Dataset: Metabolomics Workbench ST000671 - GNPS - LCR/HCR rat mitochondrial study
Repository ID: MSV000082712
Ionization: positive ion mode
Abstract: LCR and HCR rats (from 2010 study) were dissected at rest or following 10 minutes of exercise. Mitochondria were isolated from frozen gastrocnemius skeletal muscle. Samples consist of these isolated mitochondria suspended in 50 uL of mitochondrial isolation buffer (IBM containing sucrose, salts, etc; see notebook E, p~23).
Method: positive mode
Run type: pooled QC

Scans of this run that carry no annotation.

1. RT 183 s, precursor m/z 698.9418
strong (>30%): 698.9415
medium (5-30%): 233.1899 277.2181
weak (<5%): 57.0718 57.0822 89.0608 121.0674 131.0743 165.0869 165.0937 189.0686 191.0875 191.1099 205.0718 259.2077 321.2504 479.3618 569.3473 689.9796 690.4505

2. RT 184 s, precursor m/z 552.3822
strong (>30%): 177.1171

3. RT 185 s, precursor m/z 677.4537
strong (>30%): 87.0431 113.0596 133.0822 147.0882 209.1217 233.1914 277.2183 335.2325 659.5045
medium (5-30%): 149.0974

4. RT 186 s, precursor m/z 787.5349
strong (>30%): 787.5380
medium (5-30%): 184.0723 309.2064 443.2696 727.5393
weak (<5%): 133.0843 185.0836 221.1416 233.1891 277.2099 321.2395 383.2477 383.2637 475.2997 653.5032 708.4822 715.4569 727.3489

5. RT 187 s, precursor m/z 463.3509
strong (>30%): 463.3521
medium (5-30%): 454.8280
weak (<5%): 57.0704 113.1305 133.0856 233.1943

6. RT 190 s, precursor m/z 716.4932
strong (>30%): 716.4984
medium (5-30%): 587.3349
weak (<5%): 103.0387 209.1209 227.1348

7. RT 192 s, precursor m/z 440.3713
strong (>30%): 227.1282 325.2469 440.3766
medium (5-30%): 89.0590 121.0671 165.0928 170.0237 227.1523 339.2006 339.2604 367.2936 423.2823 423.3405
weak (<5%): 57.0746

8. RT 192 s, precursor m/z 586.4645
strong (>30%): 586.4688
medium (5-30%): 133.0875 359.2104 415.2759 457.3138 569.4385
weak (<5%): 121.0673 147.0764 149.0981 165.0913 177.1152 221.1539 263.2008 265.1622 271.1552 277.2111 302.3089 375.3349 471.3417 513.3830

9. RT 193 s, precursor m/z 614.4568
strong (>30%): 485.3104 597.4445 614.4605
medium (5-30%): 121.0709 233.1921 373.1908 427.3152 485.3550 597.4128
weak (<5%): 89.0649 133.0846 235.1172 285.1304 335.2227 335.2493 485.2901

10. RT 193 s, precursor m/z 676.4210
strong (>30%): 546.3588 616.1726 659.4963 673.4469
medium (5-30%): 121.0675 184.0780 277.2082 354.6815

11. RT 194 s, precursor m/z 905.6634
strong (>30%): 905.6685
weak (<5%): 184.0701 621.3825 887.5517

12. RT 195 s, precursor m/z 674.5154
strong (>30%): 674.5188
medium (5-30%): 545.3685 657.4877
weak (<5%): 89.0586 133.0842 221.1420 263.2023 375.3193 447.2496 545.3998 672.4275

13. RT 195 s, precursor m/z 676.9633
strong (>30%): 547.3951 659.5067
medium (5-30%): 89.0611 103.0362 177.1108 546.3785

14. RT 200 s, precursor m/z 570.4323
strong (>30%): 570.4381
medium (5-30%): 165.0865 329.1571 441.2725 441.2920 535.4000 553.3932
weak (<5%): 87.0484 121.0651 133.0838 163.0968 179.0621 179.0725 183.1057

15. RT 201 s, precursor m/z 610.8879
strong (>30%): 610.8863
medium (5-30%): 121.0657 277.2152
weak (<5%): 57.0713

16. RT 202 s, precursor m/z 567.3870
strong (>30%): 567.3915
medium (5-30%): 191.1073 277.2186 509.8185
weak (<5%): 57.0722 131.0746 175.0960

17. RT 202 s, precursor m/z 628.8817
strong (>30%): 628.8840
medium (5-30%): 233.1850
weak (<5%): 57.0706 277.2213

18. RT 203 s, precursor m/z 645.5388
strong (>30%): 515.3563 516.3618 628.4881
medium (5-30%): 89.0618 133.0868 165.0910 177.1136 277.2156 278.2198 322.2499 390.3439 403.2346 404.2359
weak (<5%): 121.0638 134.0884 147.0805 149.0967 166.0959 178.1199 209.1224 210.1232 221.1369 233.1915 253.1398 315.1736 321.2458 389.3435 572.4377

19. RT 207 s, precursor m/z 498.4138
strong (>30%): 271.1582 369.2631 383.2697 481.3975 498.4191
medium (5-30%): 89.0624 121.0679 149.0931 165.0878 183.0983 277.2154 372.9785 481.3528
weak (<5%): 91.0561 257.1367

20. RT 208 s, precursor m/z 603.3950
strong (>30%): 603.3956
medium (5-30%): 233.1900
weak (<5%): 57.0769 89.0624 121.0656 133.0837 147.0737 165.0911 191.0894 209.1202 249.1069 259.2061 275.2267 277.2181 293.1179 299.1901 303.2319 321.2370 359.7161 381.7341 403.7480 473.3353 482.7829 538.8282 586.4639 594.9069

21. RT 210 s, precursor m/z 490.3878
strong (>30%): 100.1120 490.3811
weak (<5%): 55.0537

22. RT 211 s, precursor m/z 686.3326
strong (>30%): 515.3447 545.4173
medium (5-30%): 341.2984

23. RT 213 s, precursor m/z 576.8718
strong (>30%): 559.3839 576.8782
medium (5-30%): 121.0589 133.0859 165.0892 177.1111 233.1910 265.1568 275.2452 277.2173 321.2419 447.2614
weak (<5%): 57.0724 89.0587 89.0656 134.0945 135.0786 221.1383 253.1315 278.2200 279.1519 509.2462

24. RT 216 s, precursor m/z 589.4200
strong (>30%): 589.4191
medium (5-30%): 277.2185
weak (<5%): 57.0712 57.0771 93.0725 121.0634 131.0739 147.0823 165.0938 209.1238 233.1843 233.1991 235.1393 468.7802

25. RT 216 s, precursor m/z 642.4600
strong (>30%): 59.0627 642.4515
medium (5-30%): 277.2150 359.2039 392.2866 471.3326

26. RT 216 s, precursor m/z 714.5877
strong (>30%): 88.1118 132.1360 175.0989 184.0767 658.4119
medium (5-30%): 184.0625

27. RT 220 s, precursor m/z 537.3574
strong (>30%): 537.3499
weak (<5%): 57.0692 57.0748 57.0804 103.0362 121.0651 165.0900 191.0977 233.1960 277.2175 321.2370 416.7193

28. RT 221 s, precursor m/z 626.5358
strong (>30%): 626.5352
medium (5-30%): 88.1132
weak (<5%): 624.5620

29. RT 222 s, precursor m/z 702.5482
strong (>30%): 702.5501
medium (5-30%): 447.2529 559.3859 573.3963 685.5069 685.5286
weak (<5%): 89.0602 133.0871 177.1168 277.2170 291.2383 403.3550 559.4079 573.3694

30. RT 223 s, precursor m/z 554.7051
strong (>30%): 57.0711 59.0634 60.0826 133.0820 277.2148 315.1761 427.3137
medium (5-30%): 179.1035
